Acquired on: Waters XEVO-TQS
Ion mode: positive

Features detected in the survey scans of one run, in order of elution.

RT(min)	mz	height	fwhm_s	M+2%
0.12	145.112	2.8e6	8	-
0.15	219.102	2.2e6	13	-
0.22	154.840	2.5e6	50	-
0.22	112.917	2.1e6	20	-
0.27	279.522	3.1e6	9	-
0.28	141.655	2.1e6	11	-
0.28	158.105	2.0e6	27	-
0.32	121.942	2.5e6	11	-
0.33	67.921	2.0e6	14	-
0.33	279.778	1.9e6	50	-
0.35	176.922	2.0e6	19	-
0.38	56.529	2.0e6	7	-
0.40	80.594	2.0e6	18	-
0.42	176.794	2.1e6	7	-
0.43	160.729	2.4e6	18	-
0.45	116.501	2.3e6	25	-
0.45	112.789	2.0e6	38	-
0.47	94.548	1.9e6	48	-
0.50	164.441	2.5e6	27	-
0.50	279.842	2.2e6	20	-
0.52	81.171	1.9e6	17	-
0.53	112.021	2.6e6	27	-
0.53	123.542	2.2e6	29	-
0.53	124.822	2.1e6	33	-
0.55	110.037	3.5e6	4	-
0.55	117.333	2.6e6	25	-
0.55	178.714	2.4e6	28	-
0.55	121.622	2.4e6	7	-
0.55	124.694	2.4e6	26	-
0.59	109.589	2.4e6	42	-
0.59	112.917	2.0e6	66	-
0.59	121.814	1.9e6	9	-
0.60	161.049	2.2e6	27	-
0.62	178.778	2.5e6	41	-
0.62	84.755	1.9e6	61	-
0.62	67.793	1.9e6	29	-
0.64	116.501	2.1e6	7	-
0.67	56.273	2.4e6	36	-
0.67	133.079	1.9e6	13	-
0.74	111.637	2.1e6	18	-
0.75	58.321	2.1e6	36	-
0.75	112.213	2.1e6	17	-
0.75	160.665	2.1e6	16	-
0.79	95.828	3.1e6	9	-
0.79	112.085	2.3e6	25	-
0.79	84.947	2.2e6	59	-
0.79	180.442	2.0e6	73	-
0.80	144.984	3.3e6	10	-
0.82	218.974	2.0e6	34	-
0.84	148.632	2.0e6	25	-
0.85	279.906	2.5e6	45	-
0.89	152.920	4.4e6	5	-
0.89	132.823	2.4e6	8	-
0.89	110.485	2.4e6	24	-
0.89	125.270	2.3e6	76	-
0.90	178.714	2.0e6	10	-
0.92	110.165	3.4e6	14	-
0.95	86.035	2.3e6	31	-
0.95	157.913	2.1e6	14	-
0.95	109.653	2.1e6	17	-
0.95	218.782	2.0e6	34	-
0.97	109.333	2.1e6	24	-
0.99	179.226	2.2e6	56	-
0.99	135.063	2.1e6	20	-
0.99	176.922	2.0e6	22	-
1.00	82.515	2.0e6	32	-
1.04	154.968	2.5e6	28	-
1.04	178.650	2.4e6	41	-
1.04	98.324	2.4e6	23	-
1.04	152.536	2.2e6	40	-
1.04	81.171	2.0e6	28	-
1.04	112.085	2.0e6	14	-
1.05	57.489	1.9e6	14	-
1.07	180.698	3.8e6	11	-
1.09	108.629	2.5e6	16	-
1.09	71.058	2.0e6	8	-
1.14	219.038	2.4e6	18	-
1.14	68.561	2.3e6	48	-
1.14	176.794	2.1e6	16	-
1.15	94.612	2.5e6	42	-
1.15	149.016	2.2e6	27	-
1.17	218.846	2.2e6	5	-
1.19	69.202	2.3e6	51	-
1.20	84.691	2.1e6	44	-
1.24	80.914	2.1e6	20	-
1.25	109.781	3.1e6	5	-
1.25	83.667	2.5e6	60	-
1.25	112.725	2.5e6	10	-
1.25	160.985	2.0e6	44	-
1.29	80.850	2.4e6	21	-
1.29	123.798	2.1e6	88	-
1.30	124.246	3.0e6	25	-
1.30	111.765	2.6e6	17	-
1.30	124.118	2.3e6	39	-
1.32	113.173	2.0e6	38	-
1.34	164.569	2.1e6	23	-
1.35	179.034	3.6e6	5	-
1.35	71.762	2.7e6	24	-
1.35	84.947	2.2e6	18	-
1.37	68.946	2.9e6	9	-
1.40	68.561	2.1e6	68	-
1.42	69.906	3.8e6	29	-
1.42	96.148	2.4e6	26	-
1.42	155.224	2.1e6	27	-
1.44	108.757	2.7e6	70	-
1.44	83.283	2.0e6	85	-
1.47	179.098	3.2e6	22	-
1.47	178.586	2.3e6	12	-
1.49	99.156	5.4e6	11	-
1.49	152.472	1.9e6	14	-
1.50	96.724	2.9e6	61	-
1.50	124.694	2.3e6	34	-
1.50	96.084	2.2e6	34	-
1.50	69.138	2.1e6	26	-
1.50	68.049	1.9e6	24	-
1.54	68.689	2.3e6	78	-
1.54	149.080	2.0e6	13	-
1.55	80.594	2.1e6	43	-
1.57	112.981	2.8e6	31	-
1.57	161.113	2.1e6	9	-
1.57	164.569	1.9e6	14	-
1.59	176.986	2.5e6	16	-
1.59	112.789	2.1e6	16	-
1.60	118.870	4.7e6	7	-
1.60	218.782	2.1e6	17	-
1.62	55.696	2.8e6	30	-
1.62	124.182	2.1e6	48	-
1.62	178.714	2.1e6	26	-
1.64	99.284	2.4e6	58	-
1.64	179.226	2.3e6	45	-
1.65	81.875	2.0e6	19	-
1.65	123.926	2.0e6	36	-
1.67	218.974	2.0e6	18	-
1.69	154.904	2.8e6	66	-
1.69	136.087	2.1e6	9	-
1.69	149.016	2.1e6	31	-
1.69	56.593	1.9e6	58	-
1.70	176.794	1.9e6	11	-
1.72	57.169	2.5e6	37	-
1.72	125.334	2.1e6	24	-
1.74	181.211	2.3e6	23	-
1.77	154.648	2.4e6	16	-
1.77	165.145	2.3e6	15	-
1.77	125.270	2.0e6	26	-
1.79	69.010	2.7e6	12	-
1.79	148.824	2.3e6	8	-
1.80	80.658	2.1e6	8	-
1.80	67.665	2.0e6	14	-
1.80	81.683	2.0e6	17	-
1.82	153.240	2.7e6	21	-
1.82	96.596	2.5e6	9	-
1.82	108.629	2.2e6	40	-
1.82	58.449	2.0e6	8	-
1.82	111.957	2.0e6	51	-
1.84	69.074	2.2e6	15	-
1.84	280.162	2.1e6	51	-
1.84	178.650	2.0e6	25	-
1.85	140.311	3.8e6	5	-
1.87	128.982	2.6e6	14	-
1.87	155.160	2.3e6	110	-
1.87	129.174	2.2e6	10	-
1.89	128.534	2.8e6	7	-
1.89	55.760	2.5e6	41	-
1.89	129.046	2.5e6	12	-
1.89	123.606	2.0e6	29	-
1.91	128.598	2.2e6	9	-
1.91	108.501	2.1e6	12	-
1.91	128.726	2.1e6	14	-
1.92	128.662	4.2e6	8	-
1.92	164.633	2.6e6	22	-
1.92	96.276	2.4e6	9	-
1.92	128.470	2.0e6	10	-
1.94	83.539	2.1e6	20	-
1.94	164.569	2.1e6	30	-
1.97	128.854	2.4e6	16	-
1.97	164.441	2.0e6	8	-
1.99	109.269	3.9e6	6	-
2.01	124.694	2.2e6	22	-
2.02	68.625	2.5e6	11	-
2.02	81.106	2.3e6	37	-
2.02	123.670	2.2e6	13	-
2.02	71.698	2.1e6	10	-
2.02	85.011	2.0e6	76	-
2.02	68.754	2.0e6	44	-
2.04	84.947	2.2e6	52	-
2.04	123.094	1.9e6	10	-
2.06	80.978	2.6e6	35	-
2.06	128.790	2.1e6	19	-
2.07	218.782	2.7e6	14	-
2.07	164.953	2.6e6	28	-
2.12	82.579	2.4e6	24	-
2.12	160.729	2.1e6	92	-
2.16	113.045	2.2e6	42	-
2.19	219.166	2.1e6	27	-
2.21	119.062	5.6e6	9	-
2.22	164.889	2.3e6	28	-
2.22	143.063	2.1e6	15	-
2.22	68.689	2.1e6	7	-
2.26	70.098	3.1e6	10	-
2.26	152.536	2.6e6	6	-
2.26	154.776	2.3e6	21	-
2.26	108.629	2.1e6	8	-
2.26	96.532	2.0e6	23	-
2.27	112.085	2.4e6	66	-
2.27	112.021	2.3e6	66	-
2.27	155.096	2.1e6	64	-
2.31	109.717	2.3e6	45	-
2.31	218.910	2.1e6	35	-
2.31	112.917	2.0e6	34	-
2.32	97.556	2.3e6	17	-
2.32	112.213	2.1e6	37	-
2.34	154.520	1.9e6	12	-
2.37	178.714	3.1e6	9	-
2.37	279.778	2.2e6	4	-
2.39	117.333	3.0e6	22	-
2.41	97.492	2.7e6	7	-
2.41	83.795	2.6e6	32	-
2.41	123.606	2.3e6	12	-
2.41	67.921	2.2e6	15	-
2.41	148.824	2.2e6	34	-
2.41	280.226	2.0e6	23	-
2.42	160.793	2.4e6	18	-
2.47	69.138	2.4e6	50	-
2.47	161.113	2.3e6	21	-
2.51	219.038	2.2e6	33	-
2.52	125.974	2.0e6	19	-
2.56	148.632	2.3e6	12	-
2.56	80.594	2.3e6	9	-
2.56	279.650	2.1e6	13	-
2.56	155.160	2.1e6	67	-
2.56	154.648	2.0e6	43	-
2.57	176.858	2.3e6	5	-
2.57	124.566	2.0e6	31	-
2.59	112.789	2.1e6	10	-
2.61	119.190	3.7e6	24	-
2.61	181.211	2.0e6	23	-
2.61	160.601	2.0e6	11	-
2.61	123.862	1.9e6	13	-
2.62	85.715	2.4e6	12	-
2.64	84.243	2.2e6	21	-
2.64	71.762	2.0e6	70	-
2.66	95.764	2.4e6	34	-
2.66	164.697	2.2e6	43	-
2.67	80.914	2.6e6	42	-
2.67	72.146	1.9e6	61	-
2.69	82.003	2.1e6	17	-
2.69	123.798	2.0e6	102	-
2.69	95.636	2.0e6	57	-
2.71	112.149	2.8e6	11	-
2.71	154.712	2.0e6	12	-
2.72	219.102	2.6e6	11	-
2.74	111.893	3.0e6	11	-
2.74	108.693	2.9e6	30	-
2.74	110.485	2.9e6	15	-
2.74	112.085	2.5e6	12	-
2.74	109.845	2.2e6	19	-
2.74	112.981	2.0e6	21	-
2.76	83.283	2.3e6	61	-
2.76	122.838	2.1e6	8	-
2.76	149.016	2.0e6	35	-
2.77	155.288	2.5e6	11	-
2.79	71.890	2.5e6	31	-
2.79	108.757	2.0e6	19	-
2.81	94.612	2.8e6	17	-
2.81	112.213	2.3e6	24	-
2.81	124.182	2.2e6	48	-
2.81	279.522	2.1e6	56	-
2.81	155.224	2.1e6	54	-
2.82	94.676	3.0e6	39	-
2.82	152.600	2.4e6	32	-
2.82	81.811	2.1e6	21	-
2.82	180.442	2.0e6	39	-
2.82	69.202	2.0e6	59	-
2.84	153.304	2.0e6	20	-
2.86	157.913	2.2e6	26	-
2.87	94.996	2.8e6	32	-
2.87	154.904	2.4e6	54	-
2.89	116.501	2.1e6	20	-
2.89	160.921	2.1e6	53	-
2.89	177.114	2.0e6	6	-
2.92	67.985	2.0e6	25	-
2.92	160.985	1.9e6	22	-
2.94	96.276	3.1e6	10	-
2.94	148.696	2.1e6	33	-
2.94	154.584	2.0e6	20	-
2.97	60.241	5.8e6	124	-
2.97	279.714	2.4e6	13	-
2.97	97.300	2.2e6	98	-
3.02	124.246	2.0e6	67	-
3.04	80.594	2.0e6	27	-
3.06	177.050	2.2e6	12	-
3.06	218.782	2.0e6	14	-
3.07	123.862	2.6e6	69	-
3.07	123.990	2.2e6	146	-
3.07	158.041	2.0e6	20	-
3.07	112.085	2.0e6	28	-
3.09	94.868	3.0e6	24	-
3.09	148.632	2.4e6	24	-
3.11	68.497	2.1e6	17	-
3.12	117.397	2.6e6	11	-
3.12	58.449	2.4e6	25	-
3.12	153.240	2.1e6	33	-
3.16	95.828	2.7e6	28	-
3.16	154.520	2.3e6	30	-
3.16	144.920	2.3e6	14	-
3.16	148.760	2.1e6	21	-
3.16	82.515	2.0e6	24	-
3.16	161.113	2.0e6	8	-
3.17	142.679	2.3e6	12	-
3.17	279.778	2.2e6	21	-
3.17	109.845	2.0e6	19	-
3.19	80.786	2.5e6	92	-
3.19	55.760	2.2e6	74	-
3.19	95.636	2.0e6	61	-
3.21	142.743	2.6e6	9	-
3.21	178.650	2.3e6	88	-
3.21	178.778	2.3e6	55	-
3.21	161.177	2.2e6	22	-
3.23	176.858	2.7e6	18	-
3.23	96.212	2.6e6	22	-
3.23	112.725	2.1e6	19	-
3.23	111.765	2.0e6	33	-
3.24	96.020	3.7e6	12	-
3.24	98.260	2.7e6	23	-
3.24	67.793	2.4e6	20	-
3.24	83.667	2.4e6	89	-
3.24	112.021	2.4e6	58	-
3.24	81.171	2.4e6	203	-
3.24	109.653	2.0e6	52	-
3.26	219.166	2.2e6	17	-
3.29	279.330	5.3e6	11	-
3.29	110.037	2.9e6	13	-
3.31	83.539	2.5e6	26	-
3.33	80.722	2.4e6	31	-
3.33	152.536	2.2e6	26	-
3.33	123.926	2.1e6	41	-
3.33	158.041	2.0e6	9	-
3.34	219.102	1.9e6	11	-
3.36	69.970	3.3e6	14	-
3.36	154.776	2.9e6	21	-
3.36	155.032	2.5e6	14	-
3.36	110.485	2.3e6	32	-
3.39	55.632	2.4e6	21	-
3.39	132.887	2.3e6	40	-
3.39	68.818	2.2e6	38	-
3.39	148.888	2.2e6	15	-
3.39	148.824	2.0e6	67	-
3.43	279.458	2.4e6	6	-
3.43	154.584	2.1e6	25	-
3.43	98.324	2.1e6	33	-
3.43	71.698	2.1e6	27	-
3.48	108.693	2.4e6	59	-
3.49	219.038	2.4e6	13	-
3.49	68.754	2.2e6	78	-
3.51	112.789	2.4e6	24	-
3.53	116.565	2.4e6	49	-
3.53	108.629	2.2e6	37	-
3.54	152.792	2.9e6	45	-
3.54	97.556	2.3e6	91	-
3.54	165.017	2.3e6	74	-
3.54	84.307	2.2e6	14	-
3.54	157.977	2.2e6	8	-
3.54	164.825	2.1e6	33	-
3.56	109.845	2.5e6	82	-
3.56	117.333	2.3e6	41	-
3.56	148.760	2.2e6	35	-
3.56	95.316	1.9e6	9	-
3.58	149.144	2.5e6	22	-
3.59	57.169	2.9e6	13	-
3.61	279.458	2.0e6	16	-
3.63	155.096	2.0e6	51	-
3.66	201.948	1.0e7	17	-
3.66	202.460	3.9e6	11	-
3.68	202.012	9.1e6	16	-
3.68	101.844	4.4e6	16	-
3.68	179.226	2.8e6	5	-
3.68	202.972	2.2e6	14	-
3.68	160.665	2.1e6	18	-
3.68	85.075	2.0e6	30	-
3.68	109.589	2.0e6	36	-
3.68	164.569	1.9e6	15	-
3.69	102.164	4.9e6	13	-
3.69	102.100	4.5e6	12	-
3.69	101.716	3.8e6	15	-
3.69	102.228	3.3e6	15	-
3.69	126.230	2.4e6	7	-
3.69	69.010	2.2e6	43	-
3.71	201.820	8.2e6	15	-
3.71	201.692	6.1e6	13	-
3.71	202.396	5.8e6	14	-
3.71	101.972	5.2e6	11	-
3.71	102.036	4.0e6	14	-
3.71	101.908	3.6e6	18	-
3.71	101.652	2.9e6	21	-
3.71	178.586	2.3e6	83	-
3.71	96.276	2.0e6	17	-
3.73	202.076	9.5e6	12	-
3.73	202.204	9.3e6	12	-
3.73	202.140	9.1e6	15	-
3.73	201.884	7.9e6	16	-
